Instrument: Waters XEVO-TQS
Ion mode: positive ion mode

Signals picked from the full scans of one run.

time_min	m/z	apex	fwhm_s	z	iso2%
6.30	446.730	1.0e8	12	-	-
6.30	701.728	1.0e8	8	-	-
6.30	534.826	1.0e8	6	-	-
6.30	699.807	9.9e7	8	-	-
6.30	470.227	9.6e7	8	-	-
6.30	834.502	9.4e7	8	-	-
6.30	425.281	9.3e7	8	-	-
6.30	556.914	9.1e7	6	-	-
6.30	425.473	9.0e7	8	-	-
6.30	579.770	9.0e7	6	-	-
6.30	579.898	8.8e7	6	-	-
6.30	558.066	8.6e7	6	-	-
6.30	425.217	8.5e7	12	-	-
6.30	425.153	8.3e7	8	-	-
6.30	425.409	8.3e7	14	-	-
6.30	701.792	8.1e7	8	-	-
6.30	425.345	8.0e7	8	-	-
6.30	424.961	7.9e7	8	-	-
6.30	425.025	7.6e7	8	-	-
6.30	425.538	7.6e7	8	-	-
6.30	657.682	7.4e7	8	-	-
6.30	701.856	6.9e7	10	-	-
6.30	425.089	6.8e7	8	-	-
6.30	425.602	6.5e7	8	-	-
6.30	623.432	4.9e7	10	-	-
6.30	623.496	4.7e7	14	-	-
6.30	623.368	4.7e7	10	-	-
6.30	623.304	3.8e7	12	-	-
6.30	623.240	3.3e7	10	-	-
6.30	623.112	3.2e7	10	-	-
6.30	623.176	3.2e7	10	-	-
6.30	622.984	3.0e7	12	-	-
6.41	144.824	4.2e7	12	-	-
6.41	144.888	4.1e7	12	-	-
6.41	145.144	4.1e7	12	-	-
6.41	144.760	3.7e7	12	-	-
6.41	144.632	3.7e7	12	-	-
6.41	144.568	3.5e7	12	-	-
6.41	145.208	3.3e7	12	-	-
6.41	144.504	3.2e7	12	-	-
6.41	144.440	2.7e7	10	-	-
6.41	145.272	2.7e7	12	-	-
6.41	279.169	2.1e7	31	-	-
6.41	147.001	2.0e7	10	-	-
6.41	146.873	2.0e7	10	-	-
6.41	146.745	1.9e7	10	-	-
6.41	279.297	1.9e7	31	-	-
6.41	146.809	1.9e7	10	-	-
6.41	278.657	1.6e7	22	-	-
6.41	278.721	1.6e7	31	-	-
6.41	279.361	1.5e7	22	-	-
6.41	278.593	1.4e7	20	-	-
6.41	279.425	1.2e7	20	-	-
6.44	144.952	4.8e7	12	-	-
6.44	144.696	4.5e7	12	-	-
6.44	278.785	2.1e7	31	-	-
6.44	147.322	1.1e7	10	-	-
6.44	278.529	7.8e6	10	-	-
6.47	371.179	2.6e7	8	-	-
6.47	371.115	2.3e7	12	-	-
6.47	371.307	2.3e7	12	-	-
6.47	371.371	2.2e7	10	-	-
6.47	370.795	1.9e7	8	-	-
6.51	371.051	2.5e7	12	-	-
6.51	371.243	2.3e7	10	-	-
6.51	370.987	2.3e7	10	-	-
6.51	370.859	2.2e7	10	-	-
6.51	370.923	2.1e7	10	-	-
6.51	370.731	1.7e7	8	-	-
6.51	370.667	1.2e7	10	-	-
6.61	296.777	9.0e7	6	-	-
6.61	296.841	8.6e7	6	-	-
6.61	55.807	1.7e7	16	-	-
6.61	56.127	1.5e7	10	-	-
6.61	55.999	1.4e7	12	-	-
6.61	56.063	1.4e7	8	-	-
6.61	55.935	1.2e7	14	-	-
6.64	657.234	5.8e7	22	-	-
6.64	657.426	3.7e7	22	-	-
6.64	177.996	8.8e6	16	-	-
6.64	100.380	7.8e6	18	-	-
6.68	654.930	8.1e7	47	-	-
6.68	654.610	7.4e7	29	-	-
6.68	654.674	7.0e7	43	-	-
6.68	657.170	6.1e7	22	-	-
6.68	654.545	5.6e7	37	-	-
6.68	657.298	4.7e7	22	-	-
6.68	657.362	3.8e7	22	-	-
6.68	655.890	3.3e7	22	-	-
6.68	655.506	3.3e7	20	-	-
6.68	655.762	3.2e7	20	-	-
6.68	655.954	3.2e7	22	-	-
6.68	655.698	2.9e7	18	-	-
6.68	657.490	2.9e7	22	-	-
6.68	657.554	2.8e7	22	-	-
6.68	657.682	2.8e7	27	-	-
6.68	657.747	2.7e7	20	-	-
6.68	657.811	2.5e7	20	-	-
6.68	657.939	2.5e7	18	-	-
6.68	658.003	2.4e7	18	-	-
6.68	658.643	2.3e7	18	-	-
6.68	657.874	2.3e7	18	-	-
6.68	658.835	2.2e7	18	-	-
6.68	319.060	2.2e7	12	-	-
6.68	658.067	2.1e7	18	-	-
6.68	658.195	2.1e7	20	-	-
6.68	659.155	2.0e7	18	-	-
6.68	658.451	1.7e7	18	-	-
6.68	658.387	1.5e7	16	-	-
6.68	659.283	1.5e7	16	-	-
6.68	363.496	1.4e7	16	-	-
6.68	658.323	1.4e7	16	-	-
6.71	654.866	8.1e7	35	-	-
6.71	654.738	7.6e7	39	-	-
6.71	654.802	7.6e7	39	-	-
6.71	655.250	5.9e7	39	-	-
6.71	655.314	5.2e7	20	-	-
6.71	655.378	4.5e7	22	-	-
6.71	654.481	4.1e7	22	-	-
6.71	655.826	3.9e7	22	-	-
6.71	655.570	3.4e7	20	-	-
6.71	655.442	3.4e7	20	-	-
6.71	655.634	3.2e7	18	-	-
6.71	657.618	2.7e7	22	-	-
6.71	658.707	2.6e7	18	-	-
6.71	658.963	2.6e7	18	-	-
6.71	658.579	2.6e7	18	-	-
6.71	658.899	2.6e7	18	-	-
6.71	659.091	2.4e7	18	-	-
6.71	659.219	2.2e7	18	-	-
6.71	658.771	2.2e7	18	-	-
6.71	659.027	2.2e7	18	-	-
6.71	658.131	2.1e7	18	-	-
6.71	658.515	2.0e7	18	-	-
6.71	363.432	1.8e7	18	-	-
6.71	658.259	1.5e7	16	-	-
6.75	461.263	7.4e7	8	-	-
6.75	461.199	7.2e7	8	-	-
6.75	461.071	7.1e7	8	-	-
6.75	461.135	6.9e7	8	-	-
6.75	460.943	6.9e7	8	-	-
6.75	461.327	6.4e7	8	-	-
6.75	461.391	6.4e7	8	-	-
6.75	461.007	6.3e7	10	-	-
6.75	460.879	6.2e7	8	-	-
6.75	460.751	5.5e7	8	-	-
6.75	460.815	5.5e7	8	-	-
6.75	461.455	5.2e7	8	-	-
6.75	460.687	4.6e7	8	-	-
6.75	461.520	4.4e7	8	-	-
6.75	461.584	3.6e7	8	-	-
6.75	461.648	2.8e7	8	-	-
6.75	318.868	2.1e7	14	-	-
6.75	462.416	1.9e7	8	-	-
6.78	256.246	6.1e7	22	-	-
6.78	97.947	5.6e7	29	-	-
6.78	214.752	4.4e7	10	-	-
6.78	214.560	4.4e7	10	-	-
6.78	215.072	4.2e7	10	-	-
6.78	214.688	4.1e7	12	-	-
6.78	214.496	4.1e7	12	-	-
6.78	214.432	4.0e7	10	-	-
6.78	214.624	4.0e7	10	-	-
6.78	138.933	3.7e7	12	-	-
6.78	138.676	3.1e7	12	-	-
6.78	98.331	2.6e7	12	-	-
6.78	256.374	2.5e7	10	-	-
6.78	215.264	2.4e7	8	-	-
6.78	167.493	1.9e7	10	-	-
6.78	256.438	1.8e7	8	-	-
6.78	84.754	1.8e7	8	-	-
6.78	99.996	1.6e7	31	-	-
6.78	84.882	1.5e7	8	-	-
6.78	81.424	1.5e7	8	-	-
6.81	166.533	9.9e7	31	-	-
6.81	167.301	9.1e7	31	-	-
6.81	255.925	8.6e7	22	-	-
6.81	256.053	8.5e7	22	-	-
6.81	255.861	8.4e7	22	-	-
6.81	255.669	8.4e7	22	-	-
6.81	255.797	8.3e7	22	-	-
6.81	255.605	8.3e7	22	-	-
6.81	255.733	8.0e7	22	-	-
6.81	256.117	7.8e7	22	-	-
6.81	255.541	7.4e7	22	-	-
6.81	166.469	7.4e7	27	-	-
6.81	256.182	7.0e7	24	-	-
6.81	167.365	6.2e7	29	-	-
6.81	97.883	5.9e7	27	-	-
6.81	98.075	5.8e7	29	-	-
6.81	98.139	5.7e7	27	-	-
6.81	97.755	5.7e7	29	-	-
6.81	97.819	5.5e7	24	-	-
6.81	98.011	5.4e7	29	-	-
6.81	98.203	5.3e7	29	-	-
6.81	97.691	5.2e7	29	-	-
6.81	97.627	4.9e7	29	-	-
6.81	97.563	4.6e7	14	-	-
6.81	214.880	4.6e7	12	-	-
6.81	215.136	4.5e7	10	-	-
